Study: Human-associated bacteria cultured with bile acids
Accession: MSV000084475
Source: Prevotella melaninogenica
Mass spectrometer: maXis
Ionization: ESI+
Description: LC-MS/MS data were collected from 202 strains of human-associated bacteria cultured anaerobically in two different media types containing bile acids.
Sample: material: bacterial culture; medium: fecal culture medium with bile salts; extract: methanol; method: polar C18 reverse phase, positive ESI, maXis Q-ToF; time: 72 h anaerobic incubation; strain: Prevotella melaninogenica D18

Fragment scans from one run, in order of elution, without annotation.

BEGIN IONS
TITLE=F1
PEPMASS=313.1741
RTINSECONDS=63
182.085 999
255.148 920
181.096 901
155.083 719
127.088 639
213.127 639
84.081 615
115.086 573
130.085 518
152.062 505
END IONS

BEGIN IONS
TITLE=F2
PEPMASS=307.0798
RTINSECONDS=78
152.057 999
136.062 838
135.030 139
137.061 72
250.094 69
189.091 67
86.095 59
75.064 56
86.059 54
213.123 54
END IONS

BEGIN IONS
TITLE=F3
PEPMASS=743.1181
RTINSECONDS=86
622.030 999
105.070 215
623.029 181
122.094 90
540.002 79
628.770 62
304.005 52
502.401 52
214.066 44
483.212 44
END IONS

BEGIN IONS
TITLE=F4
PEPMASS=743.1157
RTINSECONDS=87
622.027 999
122.097 397
105.071 234
623.030 121
539.997 53
410.062 51
534.959 43
477.997 43
621.587 40
455.982 39
END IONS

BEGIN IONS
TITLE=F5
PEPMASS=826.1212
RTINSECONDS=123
622.029 999
188.071 406
205.096 129
623.030 70
189.074 42
624.030 38
END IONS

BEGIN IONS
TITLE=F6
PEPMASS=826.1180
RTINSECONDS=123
622.028 999
188.072 398
205.098 150
623.030 144
189.074 59
206.101 39
624.036 33
END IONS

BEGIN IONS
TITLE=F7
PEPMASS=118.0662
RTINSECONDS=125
118.065 999
91.056 891
89.038 461
77.042 181
96.995 112
104.063 104
92.056 101
81.032 97
115.049 88
90.044 86
END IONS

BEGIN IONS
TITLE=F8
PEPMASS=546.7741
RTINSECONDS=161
188.074 999
120.083 360
183.154 342
86.095 313
227.100 206
187.091 198
331.154 190
129.102 181
215.139 181
171.107 173
END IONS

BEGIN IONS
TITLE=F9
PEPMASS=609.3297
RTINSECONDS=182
284.123 999
86.098 779
303.085 619
397.212 441
199.182 322
369.218 298
131.119 265
229.120 199
87.056 185
102.057 185
END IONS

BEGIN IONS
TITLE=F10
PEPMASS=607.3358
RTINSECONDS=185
230.115 999
136.076 238
213.160 236
337.225 227
213.089 171
365.217 171
120.082 154
594.321 135
155.081 103
86.098 91
END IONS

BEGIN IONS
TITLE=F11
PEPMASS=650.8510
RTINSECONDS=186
230.113 999
201.124 282
300.192 198
231.118 189
337.223 162
365.219 153
594.327 137
136.076 134
609.345 111
202.125 86
END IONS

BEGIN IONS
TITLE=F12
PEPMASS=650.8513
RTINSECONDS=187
230.114 999
300.192 341
201.123 295
231.119 234
365.221 189
337.227 156
173.129 152
594.325 143
609.341 96
213.089 94
END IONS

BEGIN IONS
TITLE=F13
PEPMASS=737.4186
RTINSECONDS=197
229.157 999
215.137 287
230.159 232
86.099 211
187.144 129
129.104 128
457.221 125
183.112 120
312.153 109
518.301 109
END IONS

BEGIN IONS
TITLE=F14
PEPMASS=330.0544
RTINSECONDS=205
238.190 999
217.109 942
287.153 785
311.075 785
121.068 757
330.051 742
162.921 728
156.012 685
255.923 657
279.910 628
END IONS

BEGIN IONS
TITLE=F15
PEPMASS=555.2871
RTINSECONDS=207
120.083 999
223.106 527
326.171 469
217.133 413
219.149 336
227.102 286
471.223 260
247.143 238
245.130 208
316.163 156
END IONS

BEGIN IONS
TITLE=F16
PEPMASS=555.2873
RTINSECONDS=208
120.082 999
227.105 350
219.149 269
121.084 240
223.107 232
245.127 179
247.143 160
316.162 116
326.171 102
318.176 72
END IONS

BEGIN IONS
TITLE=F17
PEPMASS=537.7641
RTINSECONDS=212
120.081 999
219.150 370
379.693 87
513.239 82
509.195 81
350.997 80
179.159 77
414.712 72
247.144 67
84.082 66
END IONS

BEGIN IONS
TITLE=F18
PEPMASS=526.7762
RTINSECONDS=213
120.081 999
227.104 640
166.087 483
219.150 366
217.134 332
245.130 298
247.144 272
326.172 212
471.228 202
318.182 143
END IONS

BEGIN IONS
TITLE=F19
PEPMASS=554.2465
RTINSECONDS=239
554.246 999
536.235 230
537.239 55
538.237 25
500.217 24
519.239 21
536.167 21
539.231 21
267.130 21
518.210 19
END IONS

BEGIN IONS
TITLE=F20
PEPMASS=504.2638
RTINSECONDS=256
504.258 999
486.251 167
450.226 104
460.268 96
381.087 94
138.089 86
285.796 86
400.020 83
166.088 81
447.232 75
END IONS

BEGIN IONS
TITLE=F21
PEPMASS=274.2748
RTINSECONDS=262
274.272 999
256.266 156
106.083 117
233.124 90
124.952 84
232.106 78
105.044 72
189.042 70
171.075 67
76.971 64
END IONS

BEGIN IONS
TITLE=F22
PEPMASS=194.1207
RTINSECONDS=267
135.046 999
107.049 753
103.951 130
83.087 116
137.102 116
180.036 112
123.088 109
136.934 105
114.966 100
178.055 100
END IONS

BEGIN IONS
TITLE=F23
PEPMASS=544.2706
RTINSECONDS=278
544.265 999
210.136 159
300.845 143
400.247 132
258.998 95
508.299 93
463.178 91
323.221 89
320.150 82
332.065 82
END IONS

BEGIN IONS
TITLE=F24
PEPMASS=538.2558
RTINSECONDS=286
538.253 999
520.246 306
521.344 163
378.819 118
437.952 100
276.915 98
283.871 96
521.212 90
184.886 80
410.817 80
END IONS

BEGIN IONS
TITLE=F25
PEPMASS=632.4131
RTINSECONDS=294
355.263 999
356.268 266
431.277 229
465.255 228
373.275 225
447.244 185
466.256 78
429.237 52
357.269 49
432.282 48
END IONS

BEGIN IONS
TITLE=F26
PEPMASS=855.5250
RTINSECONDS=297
855.530 999
465.253 589
448.248 215
431.279 207
447.246 205
414.304 134
483.266 124
415.305 106
432.269 105
466.254 94
END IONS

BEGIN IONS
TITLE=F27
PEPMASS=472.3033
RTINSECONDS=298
431.276 999
472.298 502
432.281 348
447.242 234
355.264 216
465.255 166
433.282 137
454.302 134
93.076 122
356.272 94
END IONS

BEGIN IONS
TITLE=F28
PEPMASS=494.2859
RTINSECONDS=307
494.285 999
465.249 344
220.933 165
474.249 144
453.279 131
77.040 120
328.818 111
316.876 98
82.947 91
302.955 91
END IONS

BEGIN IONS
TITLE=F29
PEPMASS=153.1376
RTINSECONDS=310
153.140 999
126.094 147
96.080 134
113.941 124
92.052 122
111.090 117
112.097 114
95.062 112
80.995 99
86.060 94
END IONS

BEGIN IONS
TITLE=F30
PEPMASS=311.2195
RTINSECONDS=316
311.222 999
207.124 184
123.118 111
177.129 104
188.924 95
131.086 90
242.916 85
179.141 78
184.862 76
233.084 76
END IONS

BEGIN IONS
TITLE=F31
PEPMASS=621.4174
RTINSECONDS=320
540.003 999
477.993 357
558.019 245
475.999 193
393.975 188
541.008 121
415.971 103
621.418 103
455.981 97
478.986 90
END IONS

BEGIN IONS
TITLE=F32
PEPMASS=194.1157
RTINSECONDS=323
135.044 999
107.050 654
131.952 104
150.056 59
189.125 59
118.951 56
185.928 56
126.972 53
121.965 50
107.960 48
END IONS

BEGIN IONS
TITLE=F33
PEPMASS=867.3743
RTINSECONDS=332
453.168 999
454.170 248
455.172 189
437.196 41
438.188 38
790.935 33
287.926 31
310.856 31
359.221 31
END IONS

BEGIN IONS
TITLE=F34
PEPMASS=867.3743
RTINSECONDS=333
453.171 999
454.174 428
455.165 230
90.977 87
442.892 66
698.823 66
389.202 58
311.149 57
197.127 52
119.055 46
END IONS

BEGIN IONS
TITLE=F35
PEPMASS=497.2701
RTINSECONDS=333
437.192 999
83.061 387
438.202 284
84.061 170
453.159 147
167.011 141
96.085 105
471.175 99
290.972 97
330.103 93
END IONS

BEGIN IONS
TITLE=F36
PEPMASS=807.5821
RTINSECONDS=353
415.282 999
416.286 238
433.293 142
434.293 54
417.289 48
END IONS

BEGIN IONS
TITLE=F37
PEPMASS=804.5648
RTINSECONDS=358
415.282 999
416.286 190
433.292 166
357.280 39
END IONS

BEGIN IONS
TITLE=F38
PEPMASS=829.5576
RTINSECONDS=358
437.263 999
438.270 248
437.196 198
415.282 78
829.556 70
438.198 64
439.263 42
416.282 39
END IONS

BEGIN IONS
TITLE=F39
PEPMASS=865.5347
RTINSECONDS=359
473.240 999
474.246 397
475.238 314
437.269 180
80.948 141
438.279 98
476.248 95
82.945 51
221.171 45
465.238 41
END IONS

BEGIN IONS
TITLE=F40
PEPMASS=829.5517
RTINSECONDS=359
437.267 999
438.269 269
437.195 140
415.286 56
829.560 48
455.268 42
439.269 39
357.273 33
END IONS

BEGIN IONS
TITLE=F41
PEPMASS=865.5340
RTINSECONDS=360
473.237 999
475.238 532
474.247 414
437.260 206
438.270 128
82.948 97
80.947 94
830.546 69
825.540 64
264.098 62
END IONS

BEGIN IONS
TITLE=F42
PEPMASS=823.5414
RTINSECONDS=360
823.535 999
449.253 312
431.248 305
467.265 240
437.266 222
415.284 153
437.199 139
357.280 100
450.271 96
264.269 93
END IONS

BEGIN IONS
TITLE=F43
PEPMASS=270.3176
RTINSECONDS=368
270.315 999
186.227 209
222.140 116
83.021 90
124.114 86
192.913 85
184.213 78
136.086 71
213.114 71
227.075 66
END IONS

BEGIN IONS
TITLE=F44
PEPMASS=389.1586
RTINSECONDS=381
229.037 999
247.046 896
211.024 478
323.082 451
287.058 397
305.068 287
91.056 280
269.047 254
248.044 228
212.027 160
END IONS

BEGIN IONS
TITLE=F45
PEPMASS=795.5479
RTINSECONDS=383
795.548 999
90.980 240
184.077 162
725.577 137
185.131 115
200.958 112
386.851 112
540.321 107
133.985 105
226.956 105
END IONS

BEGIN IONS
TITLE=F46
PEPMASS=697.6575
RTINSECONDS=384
360.325 999
184.073 492
90.978 372
361.327 299
226.953 180
495.215 137
362.339 128
158.968 115
358.757 109
294.928 94
END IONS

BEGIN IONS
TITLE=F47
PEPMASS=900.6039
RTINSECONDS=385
900.595 999
739.557 221
126.056 153
158.958 130
226.955 111
185.889 96
655.572 96
696.275 91
495.202 82
315.184 79
END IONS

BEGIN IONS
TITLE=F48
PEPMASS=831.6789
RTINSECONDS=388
184.075 999
185.079 223
86.102 127
125.000 117
433.877 71
295.114 70
430.906 70
360.332 65
719.839 65
222.078 64
END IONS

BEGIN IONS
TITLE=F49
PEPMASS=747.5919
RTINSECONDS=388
184.074 999
605.544 173
185.074 149
200.952 149
86.097 139
109.099 129
603.534 124
506.362 99
288.167 94
603.563 94
END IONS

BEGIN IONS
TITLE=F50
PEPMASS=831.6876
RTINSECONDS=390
184.075 999
204.085 132
226.952 130
420.887 54
90.978 51
211.032 48
203.062 46
308.889 42
251.083 42
462.741 42
END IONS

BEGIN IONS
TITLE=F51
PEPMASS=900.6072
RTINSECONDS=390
900.601 999
200.950 113
226.948 112
543.044 95
420.888 92
739.497 92
494.810 72
210.049 71
565.220 69
278.144 68
END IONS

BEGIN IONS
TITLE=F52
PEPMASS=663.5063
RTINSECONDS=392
522.487 999
264.269 558
523.489 486
252.270 395
524.505 294
265.277 227
294.276 220
548.280 166
320.866 125
504.485 123
END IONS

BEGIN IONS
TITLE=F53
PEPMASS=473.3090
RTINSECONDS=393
473.309 999
415.299 280
113.059 163
251.050 152
224.901 128
125.100 125
226.951 114
251.001 114
278.899 114
268.953 111
END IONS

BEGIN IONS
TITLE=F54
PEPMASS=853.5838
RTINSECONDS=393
853.585 999
292.298 256
670.608 193
794.596 157
310.926 143
378.914 119
433.023 99
264.274 96
671.612 93
851.536 92
END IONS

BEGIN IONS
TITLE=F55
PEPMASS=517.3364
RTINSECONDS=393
517.334 999
204.036 150
394.357 148
460.329 145
472.316 137
459.297 129
193.084 127
217.049 127
132.989 113
264.911 113
END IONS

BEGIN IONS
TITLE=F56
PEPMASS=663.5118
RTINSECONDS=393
522.489 999
523.488 630
264.269 573
282.285 211
524.506 171
252.266 160
265.274 144
661.588 122
253.223 103
292.301 98
END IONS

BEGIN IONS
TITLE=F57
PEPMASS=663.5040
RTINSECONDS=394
522.490 999
523.492 415
264.271 355
524.498 176
252.269 145
253.219 88
90.976 83
253.268 74
294.275 68
200.957 65
END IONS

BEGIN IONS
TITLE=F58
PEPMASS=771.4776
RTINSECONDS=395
226.952 999
184.074 586
586.517 549
711.507 306
357.275 275
362.924 275
710.507 225
158.965 194
587.537 188
200.950 162
END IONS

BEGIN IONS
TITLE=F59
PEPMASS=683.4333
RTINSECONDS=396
683.437 999
544.472 384
642.436 205
562.467 133
545.462 116
264.267 102
271.165 102
174.954 99
366.016 97
218.921 94
END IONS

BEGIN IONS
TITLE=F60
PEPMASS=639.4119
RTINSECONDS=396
639.408 999
264.268 133
200.956 97
636.896 91
378.923 64
136.083 63
354.377 62
202.961 58
317.199 55
302.220 54
END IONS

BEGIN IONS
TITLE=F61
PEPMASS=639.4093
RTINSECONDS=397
639.413 999
200.952 153
264.275 110
226.955 99
301.146 75
117.092 73
159.971 65
301.002 61
577.181 59
242.849 52
END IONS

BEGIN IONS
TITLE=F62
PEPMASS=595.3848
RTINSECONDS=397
595.381 999
252.879 210
184.888 161
320.866 104
222.891 93
213.058 91
322.892 91
135.003 80
158.960 78
256.962 76
END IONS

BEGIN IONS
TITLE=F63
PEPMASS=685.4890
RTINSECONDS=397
683.431 999
544.473 574
643.450 455
685.488 359
226.953 347
642.447 314
292.258 244
545.475 215
390.239 193
90.976 170
END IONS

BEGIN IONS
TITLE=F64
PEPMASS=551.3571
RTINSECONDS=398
551.354 999
345.239 178
437.255 152
437.288 100
549.579 98
285.310 96
415.280 96
311.295 90
171.058 88
519.560 88
END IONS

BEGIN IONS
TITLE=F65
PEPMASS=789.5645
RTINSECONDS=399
184.074 999
789.560 345
310.926 318
226.950 152
666.481 149
378.913 134
200.950 123
242.947 99
174.958 96
787.558 92
END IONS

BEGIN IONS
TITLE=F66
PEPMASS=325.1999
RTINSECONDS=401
325.201 999
215.903 140
115.067 135
124.087 133
259.131 126
120.988 102
243.872 99
97.104 87
267.097 85
109.100 77
END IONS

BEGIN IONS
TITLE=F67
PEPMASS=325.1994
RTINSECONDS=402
325.196 999
216.862 129
122.071 109
282.283 104
183.162 93
254.250 91
90.976 83
186.893 83
241.106 80
219.096 67
END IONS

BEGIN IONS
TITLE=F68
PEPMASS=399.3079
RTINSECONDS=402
399.310 999
239.129 114
259.276 102
397.471 94
234.084 77
186.077 72
250.079 70
128.953 68
157.174 66
341.266 60
END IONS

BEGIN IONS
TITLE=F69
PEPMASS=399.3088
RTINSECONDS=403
399.309 999
264.274 126
305.253 85
272.724 79
395.979 72
185.078 68
231.083 68
241.122 68
128.955 65
397.210 58
END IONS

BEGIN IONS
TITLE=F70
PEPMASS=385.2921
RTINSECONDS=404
385.294 999
144.996 158
184.890 105
121.066 92
81.001 84
186.915 68
164.934 65
339.230 50
303.227 47
314.266 34
END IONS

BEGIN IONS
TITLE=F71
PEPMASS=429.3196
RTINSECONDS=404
429.320 999
90.977 919
158.965 891
226.953 349
227.959 124
181.024 112
208.076 82
414.231 80
250.881 71
158.023 69
END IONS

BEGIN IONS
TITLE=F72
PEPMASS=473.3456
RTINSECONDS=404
200.952 999
473.340 829
438.275 158
357.083 129
383.051 120
125.098 105
157.082 96
283.976 88
270.980 86
338.990 86
END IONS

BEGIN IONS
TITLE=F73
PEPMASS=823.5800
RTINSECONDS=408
550.518 999
551.523 585
688.623 408
184.073 364
220.038 273
226.955 269
552.554 206
336.935 190
552.528 188
666.775 168
END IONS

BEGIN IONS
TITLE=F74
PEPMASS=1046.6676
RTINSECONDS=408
1046.659 999
158.965 166
226.954 143
430.917 107
498.896 86
540.896 74
294.938 68
378.917 68
347.090 63
473.914 63
END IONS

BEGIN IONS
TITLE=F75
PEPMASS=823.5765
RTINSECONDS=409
550.519 999
551.524 454
220.035 447
226.951 354
552.527 241
184.075 181
216.928 157
200.954 131
484.862 130
689.634 124
END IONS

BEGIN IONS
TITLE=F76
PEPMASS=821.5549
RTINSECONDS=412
821.553 999
550.517 611
184.072 541
220.039 295
552.538 269
551.523 236
688.620 192
750.533 102
90.974 90
690.634 86
END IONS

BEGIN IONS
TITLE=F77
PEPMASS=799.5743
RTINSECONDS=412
355.262 999
184.077 310
356.268 230
226.950 229
200.957 228
388.851 165
373.273 159
252.882 122
661.542 106
727.543 97
END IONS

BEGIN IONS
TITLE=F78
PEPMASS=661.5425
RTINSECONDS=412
522.491 999
264.268 815
661.536 569
524.508 518
252.276 272
523.495 228
320.867 216
226.950 205
659.623 187
405.305 156
END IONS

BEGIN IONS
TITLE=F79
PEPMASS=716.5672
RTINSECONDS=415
264.269 999
184.074 301
518.493 265
265.273 223
252.271 170
536.508 110
282.282 92
577.523 80
310.927 65
455.263 63
END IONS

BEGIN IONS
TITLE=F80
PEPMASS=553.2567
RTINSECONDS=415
553.256 999
550.631 122
90.977 85
419.180 83
551.631 56
216.923 53
109.102 41
264.269 40
268.922 37
487.303 33
END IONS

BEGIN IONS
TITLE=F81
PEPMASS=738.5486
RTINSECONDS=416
738.550 999
184.074 42
484.326 16
264.932 9
200.954 9
556.509 8
512.314 8
735.529 7
226.956 7
558.491 6
END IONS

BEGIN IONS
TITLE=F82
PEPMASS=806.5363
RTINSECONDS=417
738.550 999
739.552 482
740.553 109
184.076 68
226.954 62
760.529 33
END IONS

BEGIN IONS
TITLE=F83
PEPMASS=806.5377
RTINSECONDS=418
738.549 999
739.552 460
740.556 113
184.076 35
741.543 30
END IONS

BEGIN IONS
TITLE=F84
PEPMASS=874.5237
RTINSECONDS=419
738.547 999
739.554 491
740.552 75
290.040 53
226.952 48
738.467 47
308.050 41
326.061 39
200.954 38
326.902 32
END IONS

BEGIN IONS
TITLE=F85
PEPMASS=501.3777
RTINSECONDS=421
158.965 999
501.374 943
90.977 899
226.950 521
184.888 242
252.877 97
84.063 67
499.500 66
498.492 61
365.102 54
END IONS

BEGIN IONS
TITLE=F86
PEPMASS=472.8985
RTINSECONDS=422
200.955 999
166.085 243
471.331 206
90.979 194
132.988 103
335.173 98
120.084 88
186.888 79
470.370 79
269.136 76
END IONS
